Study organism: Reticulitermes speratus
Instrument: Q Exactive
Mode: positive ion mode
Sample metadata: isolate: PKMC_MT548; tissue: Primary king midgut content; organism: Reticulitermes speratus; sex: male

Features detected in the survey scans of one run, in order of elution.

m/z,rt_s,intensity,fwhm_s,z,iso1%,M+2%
840.569,2966,6.2e4,12,1,51,35
379.098,2966,4.5e4,194,-,-,-
932.865,2966,2.7e4,14,-,-,-
933.869,2966,2.6e4,9,-,-,-
630.770,2966,2.3e4,51,-,-,-
372.102,2967,2.3e4,311,-,-,-
304.263,2969,5.5e4,15,-,-,-
634.960,2972,2.1e4,71,-,-,-
593.598,2974,2.6e4,122,-,-,-
287.205,2974,2.1e4,22,-,-,-
304.272,2984,2.8e4,17,-,-,-
521.772,2984,2.2e4,15,-,-,-
239.128,2986,2.3e4,98,-,-,-
304.234,2989,6.0e4,105,-,-,-
914.589,2989,5.4e4,20,1,79,48
535.825,2989,2.4e4,18,-,-,-
281.142,2989,2.3e4,127,-,-,-
291.232,2989,2.1e4,67,-,-,-
357.300,2995,5.4e4,143,-,-,-
537.536,2995,2.3e4,83,-,-,-
359.994,2999,3.1e4,27,-,-,-
431.238,2999,3.0e4,24,-,-,-
304.196,3002,2.8e4,13,-,-,-
251.000,3002,2.6e4,65,-,-,-
989.610,3004,2.8e4,7,1,49,-
988.608,3004,2.5e4,9,-,-,-
934.880,3006,2.7e4,9,-,-,-
908.864,3006,2.7e4,13,-,-,-
287.238,3012,2.2e4,28,-,-,-
269.063,3014,4.2e4,332,-,-,-
445.790,3016,2.4e4,52,-,-,-
302.233,3016,2.3e4,148,-,-,-
292.133,3016,2.1e4,82,-,-,-
304.299,3017,2.4e4,36,-,-,-
287.205,3019,2.1e4,17,-,-,-
304.303,3023,2.8e4,13,-,-,-
287.238,3025,2.1e4,9,-,-,-
304.267,3026,7.7e4,162,-,-,-
304.307,3043,2.9e4,31,-,-,-
284.295,3048,5.2e4,703,-,-,-
462.916,3050,2.4e4,50,-,-,-
494.250,3050,2.1e4,50,-,-,-
305.216,3051,2.2e4,41,-,-,-
483.409,3056,2.5e4,323,-,-,-
358.996,3056,2.3e4,17,-,-,-
226.159,3059,3.0e4,80,-,-,-
555.854,3059,2.1e4,16,-,-,-
244.154,3059,2.1e4,50,-,-,-
431.238,3061,2.8e4,79,-,-,-
536.994,3061,2.3e4,25,-,-,-
304.187,3066,2.2e4,18,-,-,-
627.820,3067,2.2e4,65,-,-,-
245.043,3069,2.3e4,33,-,-,-
253.180,3071,6.6e4,1079,-,-,-
341.305,3071,2.1e4,54,-,-,-
406.973,3074,7.1e4,12,-,-,-
569.907,3074,6.7e4,14,-,-,-
421.025,3074,6.3e4,6,-,-,-
531.854,3074,6.0e4,21,-,-,-
658.510,3074,5.6e4,128,-,-,-
663.454,3074,4.1e4,35,-,-,-
432.280,3074,4.0e4,10,-,-,-
680.481,3074,3.3e4,74,-,-,-
564.359,3074,2.8e4,58,-,-,-
399.347,3074,2.7e4,12,-,-,-
344.228,3074,2.6e4,25,-,-,-
511.327,3074,2.5e4,12,-,-,-
467.835,3074,2.5e4,62,-,-,-
528.903,3074,2.2e4,12,-,-,-
747.567,3074,2.1e4,18,-,-,-
445.790,3074,2.1e4,31,-,-,-
304.302,3076,3.0e4,32,-,-,-
690.828,3077,2.3e4,29,-,-,-
472.841,3077,2.1e4,36,-,-,-
539.164,3079,5.5e4,342,-,-,-
389.269,3079,2.1e4,94,-,-,-
421.150,3081,4.1e4,239,-,-,-
590.928,3081,2.4e4,32,-,-,-
593.598,3083,2.5e4,151,-,-,-
237.112,3085,3.9e4,10,-,-,-
417.978,3085,2.3e4,121,-,-,-
239.200,3085,2.2e4,365,-,-,-
703.540,3087,2.6e4,131,-,-,-
263.051,3087,2.2e4,27,-,-,-
328.011,3089,3.3e4,62,-,-,-
304.177,3091,4.2e4,169,-,-,-
627.820,3091,2.3e4,19,-,-,-
287.237,3093,2.2e4,24,-,-,-
335.221,3096,2.5e4,54,-,-,-
265.216,3098,2.2e4,212,-,-,-
304.266,3100,7.2e4,36,-,-,-
615.487,3100,2.6e4,21,-,-,-
305.216,3100,2.2e4,15,-,-,-
287.237,3100,2.2e4,22,-,-,-
241.180,3100,2.1e4,175,-,-,-
247.094,3102,3.3e4,97,-,-,-
241.216,3102,3.1e4,223,-,-,-
304.308,3102,2.3e4,36,-,-,-
361.994,3102,2.3e4,24,-,-,-
304.263,3105,5.6e4,15,-,-,-
627.821,3109,2.4e4,25,-,-,-
304.230,3111,7.8e4,507,-,-,-
966.710,3111,2.7e4,11,-,-,-
386.223,3115,2.3e4,90,-,-,-
304.266,3117,6.7e4,15,-,-,-
239.164,3117,2.7e4,85,-,-,-
304.272,3117,2.7e4,44,-,-,-
566.570,3117,2.3e4,23,-,-,-
659.514,3119,2.8e4,327,-,-,-
1040.730,3122,3.9e4,15,1,84,-
303.217,3124,2.7e4,131,-,-,-
472.841,3124,2.6e4,42,-,-,-
344.034,3126,2.2e4,121,-,-,-
417.978,3126,2.2e4,10,-,-,-
570.458,3130,6.9e4,673,-,-,-
287.205,3130,2.2e4,12,-,-,-
514.093,3132,2.3e4,46,-,-,-
251.000,3135,2.3e4,325,-,-,-
361.994,3136,3.4e4,10,-,-,-
287.186,3136,2.1e4,31,-,-,-
329.121,3138,5.5e4,630,-,-,-
422.290,3138,3.7e4,96,-,-,-
337.050,3138,2.1e4,110,-,-,-
251.128,3140,4.3e4,151,-,-,-
318.228,3140,2.3e4,29,-,-,-
304.305,3140,2.3e4,37,-,-,-
627.820,3144,2.8e4,25,-,-,-
477.945,3144,2.1e4,43,-,-,-
285.298,3144,2.1e4,21,-,-,-
344.228,3146,2.3e4,181,-,-,-
299.258,3148,2.5e4,72,-,-,-
304.263,3149,3.8e4,12,-,-,-
283.225,3154,3.5e4,461,-,-,-
467.849,3157,2.4e4,29,-,-,-
262.074,3157,2.1e4,76,-,-,-
453.784,3161,3.5e4,29,-,-,-
387.136,3161,2.6e4,63,-,-,-
315.253,3163,2.7e4,28,-,-,-
281.142,3165,2.1e4,49,-,-,-
427.815,3167,2.1e4,39,-,-,-
552.875,3169,2.2e4,22,-,-,-
304.266,3171,7.0e4,51,-,-,-
251.164,3171,3.5e4,145,-,-,-
481.015,3171,2.7e4,31,-,-,-
280.175,3175,2.2e4,208,-,-,-
304.306,3183,2.5e4,32,-,-,-
343.173,3185,8.6e4,760,-,-,-
304.266,3185,6.4e4,10,-,-,-
304.234,3185,4.6e4,82,-,-,-
441.988,3187,2.3e4,14,-,-,-
392.994,3189,3.5e4,8,-,-,-
255.232,3193,2.9e4,488,-,-,-
245.043,3193,2.3e4,109,-,-,-
528.874,3195,2.9e4,45,-,-,-
223.169,3197,2.3e4,67,-,-,-
251.149,3199,7.9e4,834,-,-,-
481.889,3199,4.9e4,49,-,-,-
304.192,3199,3.8e4,30,-,-,-
237.148,3199,2.5e4,223,-,-,-
304.234,3201,4.9e4,45,-,-,-
236.173,3201,2.1e4,165,-,-,-
304.298,3203,2.5e4,16,-,-,-
416.169,3203,2.4e4,20,-,-,-
470.812,3209,2.4e4,69,-,-,-
304.302,3209,2.3e4,28,-,-,-
281.247,3209,2.3e4,178,-,-,-
228.232,3211,8.3e4,1763,-,-,-
532.899,3211,2.6e4,30,-,-,-
238.188,3211,2.3e4,76,-,-,-
304.272,3213,3.2e4,25,-,-,-
589.896,3213,2.7e4,12,-,-,-
370.981,3213,2.3e4,79,-,-,-
627.820,3214,3.1e4,53,-,-,-
283.263,3214,2.8e4,191,-,-,-
371.168,3217,4.9e4,572,-,-,-
394.293,3217,2.4e4,258,-,-,-
304.187,3218,2.7e4,45,-,-,-
615.487,3228,2.8e4,104,-,-,-
351.947,3228,2.3e4,42,-,-,-
447.347,3238,2.2e4,50,-,-,-
252.217,3238,2.2e4,69,-,-,-
304.272,3241,2.8e4,10,-,-,-
361.994,3241,2.4e4,14,-,-,-
412.074,3241,2.4e4,146,-,-,-
269.247,3242,2.7e4,183,-,-,-
614.484,3244,6.1e4,725,1,44,-
452.322,3244,4.1e4,226,-,-,-
344.105,3246,2.6e4,122,-,-,-
304.194,3246,2.6e4,48,-,-,-
457.223,3246,2.6e4,9,-,-,-
356.279,3246,2.2e4,46,-,-,-
406.973,3246,2.1e4,14,-,-,-
746.563,3248,4.5e4,87,1,44,-
589.896,3248,2.6e4,26,-,-,-
532.899,3248,2.3e4,24,-,-,-
465.144,3250,5.0e4,458,-,-,-
416.169,3250,2.3e4,42,-,-,-
256.263,3252,3.3e4,433,-,-,-
330.079,3252,2.6e4,103,-,-,-
349.201,3252,2.3e4,140,-,-,-
